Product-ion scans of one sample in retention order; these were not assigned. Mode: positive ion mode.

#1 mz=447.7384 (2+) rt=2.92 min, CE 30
mz | Relative intensity
127.0866 | 0.337
141.1022 | 0.397
143.0813 | 0.457
143.1176 | 0.146
155.0814 | 0.312
169.0968 | 0.285
171.0763 | 0.818
172.0800 | 0.256
226.1190 | 0.209
268.1276 | 0.146
276.1187 | 0.559
277.1219 | 0.697
312.1665 | 0.140
361.7000 | 0.134
362.2023 | 0.547
497.2824 | 0.329
498.2865 | 0.383
554.3038 | 0.696
555.3070 | 1.000
556.3053 | 0.202
625.3400 | 0.410
626.3440 | 0.941
627.3470 | 0.194
722.3953 | 0.117
723.3952 | 0.470
779.4131 | 0.136
780.4169 | 0.613
781.4185 | 0.146

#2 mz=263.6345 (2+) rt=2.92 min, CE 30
mz | Relative intensity
70.0651 | 0.025
84.0443 | 1.000
85.0477 | 0.031
86.0964 | 0.286
90.0549 | 0.057
96.0443 | 0.024
102.0549 | 0.063
110.0712 | 0.453
113.0707 | 0.027
138.0661 | 0.024
141.0657 | 0.085
143.1178 | 0.055
157.1333 | 0.026
166.0610 | 0.056
169.0606 | 0.056
170.6024 | 0.024
199.1131 | 0.041
209.1031 | 0.071
210.1059 | 0.028
227.1136 | 0.461
228.1169 | 0.038
251.1500 | 0.067
254.1497 | 0.023
290.1609 | 0.063
308.1717 | 0.091
340.1974 | 0.067
362.1827 | 0.038
397.2195 | 0.106

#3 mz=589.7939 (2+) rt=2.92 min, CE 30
mz | Relative intensity
127.0869 | 0.250
129.1022 | 0.125
155.0816 | 0.239
226.1182 | 0.372
227.1003 | 0.232
242.1129 | 0.201
244.1657 | 0.159
259.1394 | 0.131
284.1234 | 0.234
414.2354 | 0.176
509.7563 | 0.132
511.2886 | 0.410
512.2917 | 0.209
518.2604 | 0.690
518.7610 | 0.329
568.3074 | 0.370
569.3091 | 0.179
655.3441 | 0.135
752.3932 | 0.837
753.3965 | 0.690
754.4005 | 0.179
809.4158 | 0.864
810.4169 | 1.000
811.4183 | 0.227
920.4500 | 0.182
921.4496 | 0.222
938.4659 | 0.288
939.4564 | 0.184

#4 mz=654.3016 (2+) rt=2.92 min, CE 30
mz | Relative intensity
141.0661 | 0.117
155.0808 | 0.156
169.0608 | 0.362
171.0760 | 0.309
186.0874 | 0.311
260.1240 | 0.557
268.1279 | 0.140
357.1766 | 0.984
439.7116 | 0.155
514.2377 | 0.325
524.7441 | 0.178
527.2452 | 0.168
624.2988 | 0.385
632.3033 | 0.138
651.3196 | 0.151
684.3066 | 0.165
766.3497 | 0.245
767.3480 | 0.113
781.3614 | 0.154
794.3647 | 0.168
923.4334 | 0.340
924.4269 | 0.158
934.4023 | 0.125
951.4281 | 1.000
952.4266 | 0.368
1007.4868 | 0.257
1122.5153 | 0.871
1123.5179 | 0.408

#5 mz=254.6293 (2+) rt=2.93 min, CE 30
mz | Relative intensity
84.0444 | 1.000
85.0477 | 0.029
86.0964 | 0.281
90.0550 | 0.046
96.0442 | 0.029
110.0712 | 0.534
111.0753 | 0.020
113.0710 | 0.026
138.0662 | 0.028
141.0658 | 0.073
143.1178 | 0.057
156.0767 | 0.029
166.0609 | 0.052
169.0607 | 0.044
199.1131 | 0.023
209.1032 | 0.071
227.1137 | 0.402
228.1173 | 0.029
234.1239 | 0.024
251.1502 | 0.071
290.1606 | 0.068
308.1715 | 0.066
340.1974 | 0.048
362.1819 | 0.020
397.2202 | 0.050

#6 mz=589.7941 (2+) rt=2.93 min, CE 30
mz | Relative intensity
127.0862 | 0.168
155.0809 | 0.165
199.1077 | 0.084
226.1183 | 0.339
227.1011 | 0.134
242.1142 | 0.120
244.1657 | 0.077
259.1403 | 0.149
283.1387 | 0.099
284.1240 | 0.118
392.1559 | 0.082
414.2340 | 0.158
509.2530 | 0.132
509.7548 | 0.091
511.2880 | 0.295
517.7665 | 0.139
518.2596 | 0.341
518.7637 | 0.149
568.3094 | 0.303
569.3138 | 0.088
655.3414 | 0.098
752.3929 | 0.707
753.3964 | 0.220
809.4155 | 1.000
810.4189 | 0.358
920.4488 | 0.206
921.4517 | 0.112
938.4611 | 0.167

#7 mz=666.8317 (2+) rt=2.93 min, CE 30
mz | Relative intensity
155.0814 | 0.393
224.1028 | 0.180
226.1185 | 0.175
242.1132 | 0.141
244.1653 | 0.118
281.1247 | 0.110
283.1403 | 0.086
299.1337 | 0.120
414.2348 | 0.192
509.2508 | 0.103
511.2869 | 0.397
517.7663 | 0.228
518.2668 | 0.122
568.3082 | 0.279
655.3388 | 0.091
666.8321 | 0.118
752.3941 | 0.626
753.3982 | 0.152
809.4150 | 1.000
810.4172 | 0.278
920.4515 | 0.220
937.4752 | 0.108
1034.5250 | 0.350
1035.5264 | 0.190
1091.5470 | 0.210
1092.5509 | 0.091
1178.5776 | 0.319
1179.5895 | 0.157

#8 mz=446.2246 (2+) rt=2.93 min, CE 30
mz | Relative intensity
127.0864 | 0.233
141.1023 | 0.303
143.0815 | 0.383
143.1180 | 0.190
155.0813 | 0.169
169.0972 | 0.241
171.0763 | 0.682
172.0796 | 0.182
226.1187 | 0.188
258.1080 | 0.094
259.0913 | 0.092
268.1296 | 0.128
276.1191 | 0.576
277.1223 | 0.616
311.1714 | 0.101
361.7007 | 0.312
362.2051 | 0.159
497.2821 | 0.443
498.2868 | 0.098
537.2775 | 0.081
554.3044 | 1.000
555.3061 | 0.304
625.3405 | 0.797
626.3419 | 0.224
722.3962 | 0.390
723.3947 | 0.122
779.4155 | 0.439
780.4171 | 0.203

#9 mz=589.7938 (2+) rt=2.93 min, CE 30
mz | Relative intensity
127.0865 | 0.149
155.0815 | 0.137
199.1078 | 0.096
226.1187 | 0.305
227.1008 | 0.147
242.1135 | 0.136
259.1402 | 0.113
283.1409 | 0.084
284.1230 | 0.129
325.1507 | 0.076
410.1671 | 0.075
414.2367 | 0.146
509.2511 | 0.120
511.2889 | 0.329
512.2900 | 0.083
517.7681 | 0.077
518.2610 | 0.323
518.7620 | 0.166
568.3090 | 0.281
569.3132 | 0.075
655.3386 | 0.137
752.3936 | 0.700
753.3965 | 0.254
809.4152 | 1.000
810.4186 | 0.360
920.4493 | 0.211
921.4486 | 0.085
938.4586 | 0.219

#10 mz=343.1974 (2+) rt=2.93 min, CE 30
mz | Relative intensity
84.0446 | 0.026
84.0807 | 0.075
86.0601 | 0.025
86.0964 | 0.238
88.0393 | 0.034
101.0708 | 0.024
116.0705 | 0.149
127.0866 | 0.088
129.0660 | 0.033
129.1022 | 0.130
143.1179 | 0.076
155.0814 | 0.149
169.1334 | 0.075
171.1125 | 0.025
173.0920 | 0.190
183.1123 | 0.027
187.1076 | 0.136
200.1393 | 0.027
211.1073 | 0.036
215.1389 | 1.000
216.1400 | 0.024
226.1187 | 0.068
226.1549 | 0.025
228.1340 | 0.094
230.1131 | 0.029
244.1292 | 0.069
272.1603 | 0.151
297.1922 | 0.029

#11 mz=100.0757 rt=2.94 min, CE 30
mz | Relative intensity
100.0392 | 0.007
100.0756 | 1.000

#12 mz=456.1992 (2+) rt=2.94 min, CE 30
mz | Relative intensity
127.0866 | 1.000
155.0814 | 0.993
171.0761 | 0.353
187.1076 | 0.757
189.0869 | 0.966
195.0767 | 0.076
211.1084 | 0.053
244.1292 | 0.399
245.0952 | 0.073
268.1294 | 0.168
285.1232 | 0.075
286.1396 | 0.952
325.1527 | 0.060
339.1660 | 0.128
343.1619 | 0.165
367.1600 | 0.109
394.1728 | 0.068
408.1865 | 0.128
415.1631 | 0.087
422.2028 | 0.060
456.1987 | 0.110
472.1864 | 0.112
505.2411 | 0.179
562.2632 | 0.163
569.2377 | 0.149
626.2615 | 0.365
627.2630 | 0.112
693.3220 | 0.076

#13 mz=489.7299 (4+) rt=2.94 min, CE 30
mz | Relative intensity
171.0761 | 0.284
175.1193 | 0.245
203.1032 | 0.304
206.6186 | 0.221
214.1299 | 0.432
329.1932 | 0.826
380.1950 | 0.324
412.2310 | 0.907
426.2089 | 0.995
476.2287 | 0.612
483.2324 | 0.306
582.3373 | 0.361
585.2712 | 0.419
590.2617 | 0.189
598.2582 | 0.433
599.2631 | 0.900
599.7703 | 0.473
661.2941 | 0.188
670.3007 | 0.470
670.8052 | 0.330
675.3016 | 0.187
684.3004 | 1.000
684.8050 | 0.547
685.3018 | 0.203
695.3798 | 0.224
726.8351 | 0.332
727.3471 | 0.201
747.3500 | 0.255

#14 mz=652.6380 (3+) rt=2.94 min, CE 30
mz | Relative intensity
157.1081 | 0.064
329.1942 | 0.077
409.1828 | 0.057
426.2097 | 0.356
427.2105 | 0.060
449.7108 | 0.063
598.2593 | 0.179
599.2610 | 0.070
608.2801 | 0.059
625.6320 | 0.099
625.9597 | 0.071
631.3052 | 1.000
631.6391 | 0.962
631.9728 | 0.387
632.3102 | 0.051
646.9739 | 0.066
647.8295 | 0.282
648.3260 | 0.106
652.6374 | 0.458
679.8298 | 0.091
680.3309 | 0.059
695.3887 | 0.090
726.8420 | 0.075
733.8521 | 0.282
734.3532 | 0.177
734.8533 | 0.057
765.8539 | 0.052
994.4933 | 0.108

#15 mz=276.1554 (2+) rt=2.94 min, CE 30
mz | Relative intensity
60.0444 | 0.236
70.0288 | 0.021
70.0652 | 0.080
72.0807 | 0.034
84.0445 | 0.043
84.0808 | 0.065
86.0600 | 0.184
86.0964 | 1.000
89.0710 | 0.022
110.0711 | 0.030
117.0658 | 0.410
120.0807 | 0.041
129.1022 | 0.091
132.1019 | 0.722
136.0755 | 0.028
143.0814 | 0.057
143.1178 | 0.228
145.0607 | 0.558
147.1132 | 0.037
163.0712 | 0.022
171.0763 | 0.065
171.1125 | 0.057
173.1286 | 0.035
189.1233 | 0.827
231.1339 | 0.030
258.1091 | 0.022
259.1445 | 0.095
421.2080 | 0.026

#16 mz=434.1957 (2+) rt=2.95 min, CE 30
mz | Relative intensity
102.0550 | 0.172
124.0393 | 0.086
127.0867 | 0.096
129.1023 | 0.049
141.0658 | 0.385
143.0817 | 0.075
155.0813 | 0.159
159.0763 | 0.575
169.0976 | 0.057
171.0765 | 0.282
187.0714 | 0.254
226.1183 | 0.064
244.1289 | 0.229
268.1290 | 0.214
284.1246 | 0.044
301.1503 | 0.104
339.1667 | 0.054
341.1471 | 0.053
381.1753 | 0.060
414.1981 | 0.188
438.1981 | 1.000
439.2005 | 0.155
454.1950 | 0.046
511.2513 | 0.402
512.2538 | 0.073
606.2764 | 0.055
624.2620 | 0.111
681.3218 | 0.048

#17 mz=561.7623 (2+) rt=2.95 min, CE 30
mz | Relative intensity
127.0868 | 0.073
129.1023 | 0.056
155.0812 | 0.086
171.0764 | 0.145
187.1075 | 0.075
260.1244 | 0.322
268.1292 | 0.113
298.6421 | 0.164
329.1569 | 0.257
347.1687 | 0.095
357.1768 | 0.501
358.1790 | 0.054
374.6726 | 0.069
383.6766 | 0.134
384.1855 | 0.068
432.2032 | 0.108
438.1983 | 0.059
499.2223 | 0.130
527.2482 | 0.056
596.2801 | 0.115
624.2994 | 0.183
651.3201 | 0.081
669.3271 | 0.051
694.3602 | 0.100
738.3545 | 0.167
766.3481 | 1.000
767.3504 | 0.325
863.4001 | 0.053

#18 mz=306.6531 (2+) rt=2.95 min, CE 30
mz | Relative intensity
70.0652 | 0.633
72.0808 | 0.370
84.0808 | 0.061
86.0600 | 0.748
86.0964 | 0.585
110.0712 | 0.080
127.0866 | 0.180
129.1022 | 1.000
143.0812 | 0.084
143.1178 | 0.695
155.0816 | 0.130
157.0970 | 0.100
171.0764 | 0.430
171.1134 | 0.066
175.1194 | 0.094
177.0948 | 0.074
189.0871 | 0.298
221.6239 | 0.466
222.1250 | 0.093
250.1411 | 0.061
255.1458 | 0.070
268.1293 | 0.089
272.1716 | 0.158
286.1396 | 0.331
329.1931 | 0.269
425.2134 | 0.116
442.2407 | 0.497
443.2448 | 0.080

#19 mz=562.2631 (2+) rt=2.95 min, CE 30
mz | Relative intensity
127.0867 | 0.053
155.0819 | 0.056
171.0764 | 0.141
187.1073 | 0.074
260.1240 | 0.355
268.1302 | 0.084
298.6434 | 0.150
329.1566 | 0.250
347.1705 | 0.089
357.1770 | 0.492
358.1787 | 0.081
383.6770 | 0.122
384.1841 | 0.051
432.2042 | 0.101
438.1991 | 0.055
499.2217 | 0.131
527.2461 | 0.081
596.2803 | 0.078
624.2995 | 0.143
625.3058 | 0.054
651.3195 | 0.072
669.3301 | 0.064
694.3640 | 0.112
738.3530 | 0.134
766.3489 | 1.000
767.3510 | 0.420
768.3576 | 0.056
863.4012 | 0.056

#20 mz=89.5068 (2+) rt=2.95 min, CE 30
mz | Relative intensity
42.0338 | 0.114
44.0495 | 0.301
68.9933 | 0.030
72.0447 | 0.027
72.0806 | 0.020
77.5002 | 0.021
77.9988 | 1.000
78.5001 | 0.048
82.9967 | 0.065
87.0040 | 0.826
87.5057 | 0.031
89.5068 | 0.075
96.0094 | 0.021
98.5120 | 0.047
113.9636 | 0.397
131.9742 | 0.090

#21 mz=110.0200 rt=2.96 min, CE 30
mz | Relative intensity
42.0338 | 0.113
68.9934 | 0.058
77.9988 | 1.000
78.9989 | 0.026
82.9965 | 0.030
87.0040 | 0.901
88.0042 | 0.055
90.0082 | 0.030
99.0130 | 0.020
110.0200 | 0.041

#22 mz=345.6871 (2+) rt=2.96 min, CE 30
mz | Relative intensity
74.0601 | 0.023
84.0808 | 0.075
86.0964 | 1.000
87.0997 | 0.043
110.0712 | 0.022
129.1022 | 0.124
130.0864 | 0.048
142.1225 | 0.055
147.1128 | 0.119
173.1283 | 0.127
185.1650 | 0.041
187.1439 | 0.082
199.1077 | 0.066
200.1110 | 0.083
201.1241 | 0.051
215.1394 | 0.021
226.1194 | 0.024
227.1016 | 0.050
228.1057 | 0.094
229.1188 | 0.035
230.1211 | 0.056
262.1397 | 0.256
263.1427 | 0.027
359.1542 | 0.021
377.1666 | 0.202
476.2354 | 0.072
577.2828 | 0.117
578.2850 | 0.024

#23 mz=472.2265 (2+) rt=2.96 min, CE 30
mz | Relative intensity
101.0709 | 0.687
127.0865 | 0.296
129.0658 | 0.448
129.1021 | 0.697
145.0609 | 0.178
145.0967 | 0.142
155.0813 | 0.468
169.0973 | 0.118
171.0772 | 0.130
173.0554 | 0.392
186.1235 | 0.218
187.1080 | 0.281
189.0869 | 0.162
199.0721 | 0.133
201.1233 | 0.111
226.1192 | 0.173
244.0933 | 0.261
244.1295 | 0.454
270.1074 | 0.126
283.1760 | 0.342
286.6552 | 0.303
301.1510 | 0.144
398.2055 | 0.274
418.2303 | 0.149
475.2497 | 0.132
554.2974 | 0.155
572.3036 | 1.000
573.3109 | 0.179

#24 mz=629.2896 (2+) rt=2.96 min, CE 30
mz | Relative intensity
143.1178 | 0.097
155.0815 | 0.350
169.1336 | 0.301
171.0773 | 0.068
173.0558 | 0.083
197.1284 | 0.327
226.1552 | 0.125
254.1500 | 0.367
266.1122 | 0.204
272.1605 | 1.000
301.1151 | 0.101
329.1821 | 0.495
337.1874 | 0.487
340.1227 | 0.068
358.1344 | 0.171
365.1822 | 0.126
369.1778 | 0.109
412.1835 | 0.115
422.2022 | 0.100
439.2301 | 0.120
457.2422 | 0.081
509.2351 | 0.080
526.2642 | 0.070
536.2451 | 0.167
554.2549 | 0.093
586.2824 | 0.147
629.2986 | 0.137
843.3859 | 0.162

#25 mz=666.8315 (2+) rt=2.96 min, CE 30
mz | Relative intensity
155.0814 | 0.733
224.1026 | 0.313
226.1191 | 0.201
242.1135 | 0.276
244.1664 | 0.173
281.1260 | 0.191
299.1345 | 0.192
414.2347 | 0.214
511.2889 | 0.588
512.2899 | 0.260
518.2634 | 0.487
518.7664 | 0.244
568.3071 | 0.328
569.3166 | 0.182
668.3437 | 0.160
752.3951 | 0.655
753.3961 | 0.562
809.4151 | 0.760
810.4187 | 1.000
811.4208 | 0.199
921.4545 | 0.155
938.4632 | 0.233
1034.5281 | 0.142
1035.5198 | 0.557
1036.5260 | 0.242
1092.5518 | 0.282
1179.5747 | 0.535
1180.5767 | 0.265

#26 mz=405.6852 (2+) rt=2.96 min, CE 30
mz | Relative intensity
86.0600 | 0.290
86.0965 | 0.182
96.0447 | 0.077
102.0549 | 0.277
124.0393 | 0.169
127.0866 | 0.193
129.1024 | 0.082
141.0659 | 0.629
143.0813 | 0.080
155.0816 | 0.201
159.0764 | 1.000
171.0762 | 0.426
187.0721 | 0.410
187.1074 | 0.776
211.1075 | 0.064
244.1290 | 0.180
268.1293 | 0.330
325.1515 | 0.075
341.1440 | 0.120
357.1791 | 0.303
381.1779 | 0.112
410.2039 | 0.067
438.1983 | 0.982
439.2008 | 0.175
454.2314 | 0.706
455.2337 | 0.134
511.2496 | 0.068
624.2885 | 0.100

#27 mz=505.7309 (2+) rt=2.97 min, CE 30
mz | Relative intensity
127.0867 | 0.135
129.0657 | 0.056
129.1022 | 0.108
143.0817 | 0.050
147.0766 | 0.115
155.0814 | 0.295
171.0767 | 0.103
189.0872 | 0.126
215.1387 | 0.053
226.1181 | 0.076
244.1291 | 1.000
245.1322 | 0.225
268.1298 | 0.074
336.1212 | 0.093
339.1691 | 0.086
342.1766 | 0.093
357.1389 | 0.058
431.1900 | 0.049
454.1920 | 0.130
467.2241 | 0.048
515.2565 | 0.050
528.2413 | 0.132
542.2198 | 0.062
639.2701 | 0.135
683.3499 | 0.045
740.3661 | 0.062
767.3340 | 0.072
853.4166 | 0.050

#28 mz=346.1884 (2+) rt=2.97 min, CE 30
mz | Relative intensity
74.0600 | 0.027
84.0807 | 0.070
86.0964 | 1.000
87.0997 | 0.046
129.1022 | 0.131
130.0861 | 0.056
142.1227 | 0.056
147.1127 | 0.123
173.1283 | 0.122
187.1440 | 0.089
199.1077 | 0.021
201.1248 | 0.062
215.1387 | 0.027
229.1076 | 0.022
244.1297 | 0.020
262.1394 | 0.245
263.1421 | 0.028
359.1571 | 0.020
377.1664 | 0.198
378.1696 | 0.035
476.2361 | 0.062
577.2820 | 0.099
578.2869 | 0.029

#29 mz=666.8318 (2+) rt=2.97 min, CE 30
mz | Relative intensity
155.0812 | 0.596
224.1027 | 0.239
226.1191 | 0.141
242.1145 | 0.200
244.1654 | 0.131
281.1249 | 0.220
283.1407 | 0.129
299.1335 | 0.186
414.2351 | 0.226
511.2874 | 0.541
512.2896 | 0.123
517.7689 | 0.194
518.2647 | 0.207
568.3083 | 0.366
655.3425 | 0.119
752.3944 | 0.733
753.3947 | 0.232
809.4146 | 1.000
810.4189 | 0.404
920.4493 | 0.217
938.4643 | 0.171
1034.5256 | 0.296
1035.5205 | 0.289
1036.5167 | 0.142
1091.5547 | 0.120
1092.5330 | 0.192
1178.5718 | 0.258
1179.5704 | 0.329

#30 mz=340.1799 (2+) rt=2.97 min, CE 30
mz | Relative intensity
84.0443 | 0.190
86.0964 | 0.454
101.0708 | 0.105
110.0712 | 0.946
115.0866 | 0.193
120.0811 | 0.067
130.0499 | 0.252
147.0764 | 0.726
155.0927 | 0.194
186.0866 | 0.115
204.6215 | 0.105
227.1022 | 0.501
244.1292 | 0.867
245.1327 | 0.079
248.1146 | 0.123
249.0975 | 0.208
266.1247 | 0.763
271.1763 | 0.089
288.1090 | 0.139
299.1715 | 0.125
305.1353 | 0.341
323.1463 | 0.854
324.1493 | 0.114
373.1970 | 0.096
408.2351 | 0.622
409.2392 | 0.099
436.2300 | 1.000
437.2337 | 0.194

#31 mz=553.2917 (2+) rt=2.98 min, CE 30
mz | Relative intensity
127.0868 | 0.138
129.1023 | 0.615
155.0811 | 0.096
157.0970 | 0.221
168.0767 | 0.109
186.0873 | 0.125
285.1554 | 0.083
334.1799 | 0.145
342.1790 | 0.077
382.7063 | 0.570
383.2070 | 0.156
466.2412 | 0.173
466.7423 | 0.065
497.2821 | 0.138
667.3528 | 0.615
668.3555 | 0.157
724.3751 | 0.085
747.3818 | 0.061
764.4060 | 0.614
765.4078 | 0.206
804.4037 | 0.064
821.4267 | 1.000
822.4284 | 0.320
878.4438 | 0.124
932.4562 | 0.140
933.4633 | 0.056
949.4834 | 0.104
950.4803 | 0.057

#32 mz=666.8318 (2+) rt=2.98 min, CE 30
mz | Relative intensity
155.0815 | 0.892
224.1028 | 0.292
242.1138 | 0.258
244.1657 | 0.163
281.1253 | 0.267
414.2354 | 0.256
511.2885 | 0.643
512.2934 | 0.232
518.2634 | 0.501
518.7607 | 0.203
568.3097 | 0.407
569.3092 | 0.164
668.3488 | 0.243
752.3953 | 0.887
753.3978 | 0.630
809.4147 | 1.000
810.4174 | 0.903
811.4204 | 0.173
920.4501 | 0.163
921.4450 | 0.220
938.4609 | 0.394
939.4604 | 0.165
1035.5171 | 0.614
1036.5208 | 0.309
1092.5453 | 0.356
1093.5328 | 0.199
1179.5706 | 0.561
1180.5549 | 0.248

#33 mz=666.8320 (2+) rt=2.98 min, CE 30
mz | Relative intensity
155.0815 | 0.526
224.1034 | 0.270
226.1188 | 0.149
242.1137 | 0.221
244.1647 | 0.125
281.1247 | 0.177
299.1345 | 0.146
414.2326 | 0.206
509.2515 | 0.125
511.2874 | 0.434
518.2625 | 0.270
518.7634 | 0.165
568.3098 | 0.383
655.3400 | 0.134
752.3942 | 0.786
753.3970 | 0.298
809.4152 | 1.000
810.4152 | 0.413
920.4551 | 0.229
938.4631 | 0.256
1034.5266 | 0.248
1035.5183 | 0.399
1036.5190 | 0.152
1091.5408 | 0.129
1092.5481 | 0.205
1093.5459 | 0.131
1178.5822 | 0.177
1179.5781 | 0.284

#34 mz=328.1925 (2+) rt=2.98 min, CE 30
mz | Relative intensity
70.0651 | 0.139
72.0808 | 0.046
84.0807 | 0.050
86.0600 | 0.080
86.0964 | 1.000
87.0998 | 0.035
101.0709 | 0.080
116.0709 | 0.035
127.0868 | 0.025
129.0659 | 0.090
129.1022 | 0.088
143.1180 | 0.037
147.1127 | 0.053
155.0816 | 0.035
171.0763 | 0.077
175.1191 | 0.035
207.6205 | 0.058
226.1550 | 0.101
244.1654 | 0.335
245.1681 | 0.036
286.1396 | 0.026
301.1870 | 0.178
396.2246 | 0.035
414.2347 | 0.722
415.2376 | 0.147
527.3185 | 0.049
584.3400 | 0.173
585.3426 | 0.054

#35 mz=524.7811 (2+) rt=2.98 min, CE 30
mz | Relative intensity
110.0715 | 0.092
117.1023 | 0.281
127.0865 | 0.163
129.1023 | 0.042
155.0814 | 0.100
194.0809 | 0.063
211.1075 | 0.164
228.1342 | 0.179
268.1291 | 0.042
285.1567 | 0.056
329.1931 | 0.050
334.1810 | 0.097
341.2179 | 0.143
382.7061 | 0.263
383.2098 | 0.068
391.2092 | 0.036
466.2440 | 0.081
497.2839 | 0.087
554.3033 | 0.124
667.3527 | 0.524
668.3555 | 0.107
764.4065 | 0.246
765.4103 | 0.059
779.4149 | 0.034
804.3918 | 0.057
821.4264 | 1.000
822.4292 | 0.332
932.4587 | 0.091

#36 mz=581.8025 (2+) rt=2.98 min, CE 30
mz | Relative intensity
127.0864 | 0.125
129.1022 | 1.000
155.0816 | 0.102
157.0967 | 0.253
168.0765 | 0.102
186.0877 | 0.151
215.1394 | 0.115
285.1563 | 0.098
313.1508 | 0.063
329.1927 | 0.106
342.1775 | 0.065
362.6896 | 0.191
411.2168 | 0.719
411.7173 | 0.233
494.7527 | 0.222
495.2512 | 0.095
554.3002 | 0.140
611.3282 | 0.219
724.3732 | 0.721
725.3720 | 0.208
804.4058 | 0.100
821.4257 | 0.769
822.4240 | 0.200
861.4217 | 0.072
878.4477 | 0.892
879.4493 | 0.391
989.4812 | 0.150
1006.4992 | 0.115

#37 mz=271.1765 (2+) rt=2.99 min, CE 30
mz | Relative intensity
70.0652 | 0.104
72.0808 | 0.272
86.0964 | 1.000
87.0997 | 0.047
114.1026 | 0.021
116.0705 | 0.040
127.0863 | 0.045
129.1022 | 0.025
155.0815 | 0.032
158.0919 | 0.028
175.1190 | 0.164
185.1647 | 0.243
186.1680 | 0.022
211.1428 | 0.027
212.1473 | 0.112
215.1140 | 0.034
254.1688 | 0.033
255.1447 | 0.083
312.1664 | 0.084
329.1932 | 0.445
330.1952 | 0.052
411.2340 | 0.028
428.2617 | 0.287
429.2643 | 0.057

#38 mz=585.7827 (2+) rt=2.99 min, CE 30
mz | Relative intensity
127.0867 | 0.070
143.0817 | 0.098
155.0814 | 0.072
159.1128 | 0.507
171.0763 | 0.185
187.1074 | 0.120
375.6984 | 0.228
404.2083 | 0.079
407.6974 | 0.537
408.1970 | 0.182
415.1645 | 0.071
436.2085 | 0.162
460.7332 | 0.271
461.2343 | 0.104
492.7321 | 1.000
493.2337 | 0.438
513.2773 | 0.157
570.2993 | 0.456
571.3014 | 0.089
653.3360 | 0.089
717.3345 | 0.124
750.3895 | 0.100
807.4167 | 0.112
814.3840 | 0.076
871.4117 | 0.082
920.4554 | 0.287
921.4625 | 0.100
984.4561 | 0.144

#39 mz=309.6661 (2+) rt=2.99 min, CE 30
mz | Relative intensity
70.0652 | 0.226
72.0809 | 0.060
74.0602 | 0.036
84.0446 | 0.043
84.0808 | 0.168
86.0601 | 0.158
86.0965 | 0.184
120.0808 | 1.000
121.0842 | 0.063
127.0865 | 0.043
129.1022 | 0.204
130.0860 | 0.038
143.0815 | 0.034
147.1128 | 0.101
155.0812 | 0.053
171.0764 | 0.109
177.1022 | 0.965
178.1055 | 0.080
205.0973 | 0.052
207.6209 | 0.214
226.1550 | 0.111
244.1655 | 0.373
245.1685 | 0.036
286.1402 | 0.047
301.1872 | 0.244
302.1890 | 0.033
414.2347 | 0.430
415.2386 | 0.076

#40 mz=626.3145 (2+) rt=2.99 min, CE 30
mz | Relative intensity
155.0816 | 0.065
171.0766 | 0.026
203.1024 | 0.070
211.1080 | 0.022
254.1495 | 0.045
260.1254 | 0.028
268.1293 | 0.070
325.1506 | 0.030
367.1986 | 0.023
373.1719 | 0.199
424.2195 | 0.065
452.2140 | 0.030
470.2245 | 1.000
471.2198 | 0.037
499.2637 | 0.032
527.2457 | 0.153
582.2853 | 0.025
626.3168 | 0.097
669.3315 | 0.036
936.4516 | 0.039

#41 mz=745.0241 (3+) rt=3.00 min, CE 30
mz | Relative intensity
155.0814 | 0.296
159.0764 | 0.655
163.1077 | 0.211
187.0714 | 0.756
327.1284 | 0.185
517.2598 | 0.247
526.2565 | 0.550
526.7578 | 0.282
687.3314 | 0.377
784.3839 | 0.734
785.3883 | 0.304
837.4212 | 0.363
841.4036 | 0.310
894.4440 | 0.224
936.4521 | 0.196
944.4667 | 0.417
944.9671 | 0.411
945.4653 | 0.197
954.4529 | 1.000
955.4542 | 0.488
972.9748 | 0.282
973.4748 | 0.289
995.4913 | 0.207
1025.4604 | 0.253
1051.5048 | 0.278
1108.5237 | 0.296
1181.5565 | 0.387
1182.5569 | 0.239

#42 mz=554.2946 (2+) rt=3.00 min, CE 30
mz | Relative intensity
127.0866 | 0.210
129.1022 | 0.822
130.1061 | 0.122
155.0816 | 0.149
157.0973 | 0.240
168.0764 | 0.133
186.0874 | 0.123
285.1555 | 0.078
329.1933 | 0.080
334.1812 | 0.109
334.6807 | 0.136
382.7060 | 0.390
383.2075 | 0.564
383.7087 | 0.147
466.7419 | 0.224
497.2831 | 0.126
498.2874 | 0.110
667.3526 | 0.606
668.3554 | 0.634
669.3557 | 0.145
764.4048 | 0.377
765.4085 | 0.663
766.4108 | 0.153
821.4271 | 0.392
822.4290 | 1.000
823.4310 | 0.286
933.4594 | 0.162
950.4823 | 0.161

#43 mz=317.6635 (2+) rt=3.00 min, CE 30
mz | Relative intensity
70.0651 | 0.313
86.0600 | 0.225
86.0964 | 0.488
102.0549 | 0.059
120.0807 | 1.000
121.0842 | 0.090
127.0864 | 0.055
128.0708 | 0.162
129.1018 | 0.054
132.1018 | 0.174
141.0657 | 0.284
143.0821 | 0.056
145.0971 | 0.110
155.0813 | 0.091
159.0763 | 0.470
163.1073 | 0.070
171.0764 | 0.258
177.1021 | 0.989
178.1058 | 0.109
187.0713 | 0.229
189.1230 | 0.076
201.1227 | 0.106
242.1500 | 0.208
243.1322 | 0.097
260.1602 | 0.290
299.1708 | 0.055
412.2213 | 0.059
430.2297 | 0.236

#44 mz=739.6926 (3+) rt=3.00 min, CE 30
mz | Relative intensity
155.0815 | 0.237
159.0764 | 0.429
187.0714 | 0.485
384.6985 | 0.188
469.7344 | 0.165
518.2592 | 0.570
518.7593 | 0.324
671.3367 | 0.340
768.3890 | 0.648
769.3896 | 0.231
825.4102 | 0.313
837.4218 | 0.240
852.4211 | 0.209
852.9213 | 0.198
936.4653 | 0.490
936.9668 | 0.424
937.4700 | 0.249
938.4581 | 1.000
939.4610 | 0.423
964.9788 | 0.275
965.4774 | 0.318
995.4891 | 0.192
1016.0015 | 0.188
1025.4695 | 0.186
1035.5095 | 0.231
1092.5347 | 0.223
1181.5535 | 0.339
1182.5588 | 0.167

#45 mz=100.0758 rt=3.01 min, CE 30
mz | Relative intensity
100.0392 | 0.007
100.0756 | 1.000

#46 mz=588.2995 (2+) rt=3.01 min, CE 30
mz | Relative intensity
127.0865 | 0.026
129.1024 | 0.035
155.0817 | 0.022
155.1175 | 0.022
171.0764 | 0.026
173.1280 | 0.027
187.1077 | 0.664
189.0874 | 0.021
202.0822 | 0.254
215.1398 | 0.022
257.1249 | 0.031
259.1035 | 0.075
267.1087 | 0.031
268.0925 | 0.048
275.1357 | 0.065
285.1194 | 1.000
286.1744 | 0.024
303.1298 | 0.543
339.1651 | 0.034
356.1935 | 0.107
357.1759 | 0.032
366.1773 | 0.069
374.2013 | 0.037
384.1879 | 0.255
402.1979 | 0.033

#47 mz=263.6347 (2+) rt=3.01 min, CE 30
mz | Relative intensity
70.0651 | 0.252
84.0444 | 1.000
84.0809 | 0.075
86.0964 | 0.794
90.0550 | 0.185
96.0443 | 0.219
110.0712 | 0.832
124.0391 | 0.105
129.1021 | 0.083
130.0498 | 0.505
143.1178 | 0.117
157.1335 | 0.416
166.0610 | 0.079
173.5974 | 0.082
187.5946 | 0.077
196.6000 | 0.459
209.1034 | 0.086
210.5967 | 0.085
227.1137 | 0.702
232.1183 | 0.163
244.1657 | 0.314
251.1510 | 0.147
255.1192 | 0.082
290.1607 | 0.093
308.1732 | 0.091
340.1984 | 0.171
341.2193 | 0.212
397.2194 | 0.074

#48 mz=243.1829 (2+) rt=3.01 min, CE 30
mz | Relative intensity
57.0699 | 0.102
62.0600 | 0.089
67.0542 | 0.031
70.0651 | 0.027
81.0698 | 0.048
85.0648 | 0.144
86.0964 | 0.044
102.0913 | 0.398
123.1168 | 0.204
162.0760 | 0.025
164.6095 | 0.091
173.1228 | 0.115
193.1383 | 1.000
193.6400 | 0.191
202.1073 | 0.250
215.1514 | 0.074
243.1828 | 0.233
302.1962 | 0.141
324.2173 | 0.073
345.2383 | 0.304
346.2420 | 0.054
424.3051 | 0.022

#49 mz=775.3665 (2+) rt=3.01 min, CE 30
mz | Relative intensity
155.0816 | 0.344
186.1231 | 0.085
187.1077 | 1.000
226.1187 | 0.096
244.1291 | 0.471
268.1288 | 0.070
325.1500 | 0.068
396.1855 | 0.081
412.2191 | 0.209
436.2283 | 0.070
469.2436 | 0.080
493.2421 | 0.127
550.2612 | 0.105
558.2501 | 0.063
582.2889 | 0.270
679.3403 | 0.427
680.3485 | 0.104
686.3111 | 0.080
736.3627 | 0.208
814.3699 | 0.145
871.3946 | 0.134
968.4402 | 0.063
1138.5126 | 0.154
1139.5225 | 0.074
1306.6067 | 0.143
1307.6034 | 0.082
1363.6295 | 0.160
1364.6178 | 0.090

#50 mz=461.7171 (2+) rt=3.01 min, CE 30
mz | Relative intensity
127.0867 | 0.291
129.1018 | 0.154
141.1024 | 0.109
145.0612 | 0.110
155.0816 | 0.432
169.0972 | 0.240
171.0766 | 0.242
211.1080 | 0.120
226.1190 | 0.127
242.1127 | 0.197
244.1296 | 0.566
268.1291 | 0.522
301.1512 | 0.154
339.1674 | 0.164
355.1606 | 0.154
412.1819 | 0.175
414.1990 | 0.490
438.1975 | 0.128
511.2515 | 0.645
512.2545 | 0.141
535.2515 | 1.000
536.2571 | 0.236
568.2724 | 0.154
661.2918 | 0.256
662.2960 | 0.116
679.3057 | 0.615
680.3087 | 0.188
681.3181 | 0.107

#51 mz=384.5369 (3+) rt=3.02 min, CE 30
mz | Relative intensity
155.0940 | 0.085
183.1491 | 0.152
199.1073 | 0.131
211.1443 | 0.047
217.1183 | 0.199
235.1183 | 0.084
236.6242 | 0.226
249.0984 | 0.072
250.6220 | 0.065
259.1356 | 0.193
266.1243 | 0.259
296.1607 | 0.204
300.6536 | 0.116
314.1713 | 0.061
314.6512 | 1.000
315.1522 | 0.260
315.6541 | 0.055
340.6650 | 0.047
349.1815 | 0.049
363.1775 | 0.419
363.6776 | 0.096
405.7220 | 0.150
406.2225 | 0.057
419.7190 | 0.128
420.2204 | 0.074
500.2365 | 0.176
628.2947 | 0.217
629.2939 | 0.059

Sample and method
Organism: Lacticaseibacillus casei
MS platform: Thermo Orbitrap Exploris 120
Run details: medium: MRS; time: 2 hours; treatment: hydrogen peroxide oxidative stress; dose: 1.5 mM; genotype: wild type; material: bacterial cells; method: positive ion mode, reversed phase
Dataset: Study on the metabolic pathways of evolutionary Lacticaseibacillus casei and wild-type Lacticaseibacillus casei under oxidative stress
